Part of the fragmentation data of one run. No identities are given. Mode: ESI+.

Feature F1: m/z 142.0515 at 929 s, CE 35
+++ (over 40%):
96.053, 136.996
++ (10 to 40%):
52.057, 61.910, 76.050, 98.073, 101.025, 106.048, 119.036, 137.002

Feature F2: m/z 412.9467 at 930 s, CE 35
+++ (over 40%):
216.101
++ (10 to 40%):
172.906, 187.941, 208.967, 211.242, 216.088, 245.265, 252.977, 274.165, 321.979, 380.223

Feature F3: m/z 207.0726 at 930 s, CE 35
+++ (over 40%):
100.025, 143.030
++ (10 to 40%):
83.009, 102.022, 118.035, 122.066, 158.854, 161.041, 166.047, 183.974, 202.023
+ (up to 10%):
52.053, 80.915

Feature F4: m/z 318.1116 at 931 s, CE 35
+++ (over 40%):
248.043, 290.090, 295.096, 313.106
++ (10 to 40%):
230.033, 254.033, 268.048, 270.064, 272.044, 272.080, 288.075, 289.924, 294.928, 318.112
+ (up to 10%):
128.056, 201.007, 219.017, 286.059, 288.924, 290.920, 293.079, 307.935, 312.902

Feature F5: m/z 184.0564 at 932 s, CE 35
+++ (over 40%):
137.998, 156.008, 161.041, 179.024
++ (10 to 40%):
86.097, 117.051, 118.035, 119.988, 125.000, 135.061, 136.045, 136.996, 143.030, 155.007, 161.013, 179.051
+ (up to 10%):
58.901, 60.951, 60.958, 61.909, 100.025, 113.108, 116.072, 120.123, 137.001, 137.971, 138.043, 143.004, 143.049, 161.059, 177.026, 178.023, 178.947, 179.070

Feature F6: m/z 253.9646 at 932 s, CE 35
+++ (over 40%):
212.938, 230.949, 248.947
++ (10 to 40%):
231.000, 253.964
+ (up to 10%):
136.000, 139.180, 140.036, 148.149, 155.969, 158.180, 177.026, 226.981, 231.854

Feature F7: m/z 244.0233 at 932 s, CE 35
+++ (over 40%):
179.981, 197.992
++ (10 to 40%):
100.025, 118.035, 202.997, 215.956, 221.008, 233.967, 238.972
+ (up to 10%):
82.014, 214.955, 238.934

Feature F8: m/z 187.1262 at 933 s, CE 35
+++ (over 40%):
88.022, 104.908, 128.954, 187.126
++ (10 to 40%):
111.046, 170.118

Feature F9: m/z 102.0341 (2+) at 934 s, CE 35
+++ (over 40%):
56.966, 60.958, 79.018, 88.024
++ (10 to 40%):
58.066, 67.511, 74.061, 74.097, 76.516, 90.526, 97.008
+ (up to 10%):
56.634, 57.524, 59.061, 63.574, 67.385, 70.013, 72.081, 73.096, 73.195, 73.197, 79.520, 90.829, 99.532, 108.139, 120.024, 120.032, 156.576, 196.971

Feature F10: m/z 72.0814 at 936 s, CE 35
+++ (over 40%):
72.081
++ (10 to 40%):
55.055
+ (up to 10%):
56.050, 57.058

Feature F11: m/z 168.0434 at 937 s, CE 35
+++ (over 40%):
102.022, 120.033, 145.028, 163.038
++ (10 to 40%):
122.012, 140.022, 168.044
+ (up to 10%):
78.022, 84.012, 101.025, 104.002, 125.038, 127.017, 143.049, 163.020

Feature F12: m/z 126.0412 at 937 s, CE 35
+++ (over 40%):
101.025, 102.022, 103.026, 119.036, 120.033, 121.015, 121.036
++ (10 to 40%):
84.927, 103.019, 120.014, 120.037, 123.080

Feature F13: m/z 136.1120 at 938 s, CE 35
+++ (over 40%):
136.112
+ (up to 10%):
121.089

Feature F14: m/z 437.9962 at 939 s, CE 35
+++ (over 40%):
67.023, 185.954, 202.876, 219.243, 219.255, 274.960, 378.672, 427.873

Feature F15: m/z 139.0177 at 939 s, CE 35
+++ (over 40%):
56.966
++ (10 to 40%):
97.992, 116.002, 134.012

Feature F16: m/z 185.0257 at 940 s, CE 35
+++ (over 40%):
138.994, 157.005, 180.020
++ (10 to 40%):
83.050, 137.998, 155.007, 162.010, 162.042, 179.949
+ (up to 10%):
78.958

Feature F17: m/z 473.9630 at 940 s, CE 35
+++ (over 40%):
215.058
++ (10 to 40%):
301.975
+ (up to 10%):
66.896, 66.937, 83.038, 224.019, 226.186, 270.921, 413.676

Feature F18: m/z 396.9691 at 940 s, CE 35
+++ (over 40%):
86.964, 119.965, 120.985, 121.147, 157.912, 164.845, 192.989, 211.000, 216.005, 234.016, 309.754

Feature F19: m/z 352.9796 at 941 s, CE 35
+++ (over 40%):
192.989, 211.000, 216.005, 234.016
++ (10 to 40%):
94.103, 106.107, 222.108, 239.022, 264.144

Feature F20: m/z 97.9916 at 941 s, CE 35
+++ (over 40%):
56.966

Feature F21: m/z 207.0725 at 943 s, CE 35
+++ (over 40%):
143.030
++ (10 to 40%):
59.966, 66.891, 66.895, 75.936, 100.025, 118.035, 120.014, 122.066, 141.074, 161.041, 166.915, 185.880, 198.970, 202.023

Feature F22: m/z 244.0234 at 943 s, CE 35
+++ (over 40%):
179.981, 197.992
++ (10 to 40%):
100.025, 118.035, 202.997, 215.956, 221.008, 233.967, 238.972
+ (up to 10%):
82.014, 226.180, 238.934, 244.024

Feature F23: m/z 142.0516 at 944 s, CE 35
+++ (over 40%):
136.996
++ (10 to 40%):
96.053, 100.025, 101.025, 119.036, 137.002

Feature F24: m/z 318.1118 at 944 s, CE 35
+++ (over 40%):
290.090, 295.096, 313.106
++ (10 to 40%):
230.033, 248.044, 254.033, 268.049, 270.064, 272.044, 272.080, 288.075, 318.112
+ (up to 10%):
128.056, 146.066, 201.006, 219.017, 277.085, 286.059, 288.924, 289.924, 294.928, 312.902

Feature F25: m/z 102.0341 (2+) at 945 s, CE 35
+++ (over 40%):
56.966, 60.958, 79.018, 88.024
++ (10 to 40%):
58.066, 67.511, 74.061, 74.097, 76.516, 90.526, 97.008
+ (up to 10%):
58.505, 59.061, 70.013, 72.081, 79.591, 84.081, 88.439, 94.347, 107.092, 121.131, 142.451, 191.438, 195.886

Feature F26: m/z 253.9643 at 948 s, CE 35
+++ (over 40%):
212.938, 214.186, 230.949, 248.947
++ (10 to 40%):
214.173, 253.965
+ (up to 10%):
84.093, 177.208

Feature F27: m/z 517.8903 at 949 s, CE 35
+++ (over 40%):
67.043, 93.930, 95.102, 227.009, 227.020

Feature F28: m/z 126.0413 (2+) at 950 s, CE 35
+++ (over 40%):
101.025, 102.022, 103.026, 119.036, 120.033, 121.015, 121.036, 218.139
++ (10 to 40%):
53.059, 60.294, 60.333, 69.726, 70.254, 72.720, 72.743, 75.321, 84.960, 85.686, 99.526, 101.641, 109.076, 109.084, 126.041, 139.026, 143.048, 144.031, 145.090, 181.070

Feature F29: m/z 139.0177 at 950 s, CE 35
+++ (over 40%):
56.966
++ (10 to 40%):
97.992, 134.013
+ (up to 10%):
60.989, 73.926, 105.082, 124.927, 133.171

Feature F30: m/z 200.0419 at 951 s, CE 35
+++ (over 40%):
135.999, 154.010, 159.016, 177.026, 194.987
++ (10 to 40%):
134.013, 134.963, 135.992, 150.976, 152.974, 153.010, 163.988, 176.025, 176.915, 184.998, 194.925, 195.189, 200.042

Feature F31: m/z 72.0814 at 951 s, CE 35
+++ (over 40%):
72.081
++ (10 to 40%):
55.055
+ (up to 10%):
57.058

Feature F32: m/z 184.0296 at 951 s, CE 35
+++ (over 40%):
137.998, 156.008, 161.041, 179.024
++ (10 to 40%):
86.097, 117.051, 118.035, 119.988, 125.000, 135.062, 136.046, 136.996, 143.030, 155.007, 161.014, 179.051
+ (up to 10%):
57.897, 72.880, 76.106, 96.081, 100.025, 101.950, 111.080, 136.000, 137.971, 138.043, 143.004, 154.010, 155.981, 161.059, 178.023, 178.947, 184.030

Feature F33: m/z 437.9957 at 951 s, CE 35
+++ (over 40%):
66.901, 101.042, 200.183, 234.998, 274.960, 373.093

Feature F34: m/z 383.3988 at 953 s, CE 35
+++ (over 40%):
193.133, 227.003, 248.946, 266.957, 290.924
++ (10 to 40%):
66.940, 74.088, 267.958, 282.935

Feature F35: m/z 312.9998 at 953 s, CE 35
+++ (over 40%):
91.055, 176.025, 214.066
++ (10 to 40%):
134.999, 149.023, 153.010, 158.015, 181.031, 199.042, 286.906, 301.976, 304.917
+ (up to 10%):
66.990, 72.922, 158.008, 193.134, 262.787, 271.929, 289.927

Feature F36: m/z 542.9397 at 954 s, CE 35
+++ (over 40%):
64.088, 79.078, 85.092, 91.053, 162.136, 205.915, 207.247, 250.979, 312.268, 312.669, 409.956

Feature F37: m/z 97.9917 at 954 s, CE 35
+++ (over 40%):
56.966

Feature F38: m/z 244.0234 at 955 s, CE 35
+++ (over 40%):
179.981, 197.992
++ (10 to 40%):
100.025, 118.035, 202.997, 215.956, 221.008, 233.967
+ (up to 10%):
82.014, 238.935, 238.972, 244.024

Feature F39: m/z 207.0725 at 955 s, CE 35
+++ (over 40%):
143.030, 161.041
++ (10 to 40%):
88.864, 94.974, 100.025, 118.035, 120.065, 166.045, 176.046, 191.893, 202.023

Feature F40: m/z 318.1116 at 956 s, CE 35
+++ (over 40%):
248.044, 290.090, 295.096, 313.106
++ (10 to 40%):
219.017, 230.033, 254.033, 270.064, 272.044, 272.080, 288.074, 318.112
+ (up to 10%):
146.066, 201.007, 268.049, 286.059, 289.925, 293.080, 294.927, 312.903

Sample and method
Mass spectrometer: Q Exactive
Study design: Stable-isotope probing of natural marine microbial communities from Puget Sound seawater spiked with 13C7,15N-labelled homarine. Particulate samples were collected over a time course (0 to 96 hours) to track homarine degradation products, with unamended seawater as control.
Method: HILIC positive mode DDA
Run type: pooled QC
Sample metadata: material: Marine particulate matter; chromatography: HILIC; SeQuant ZIC- pHILIC (150 x 2.1mm,5um)
Title: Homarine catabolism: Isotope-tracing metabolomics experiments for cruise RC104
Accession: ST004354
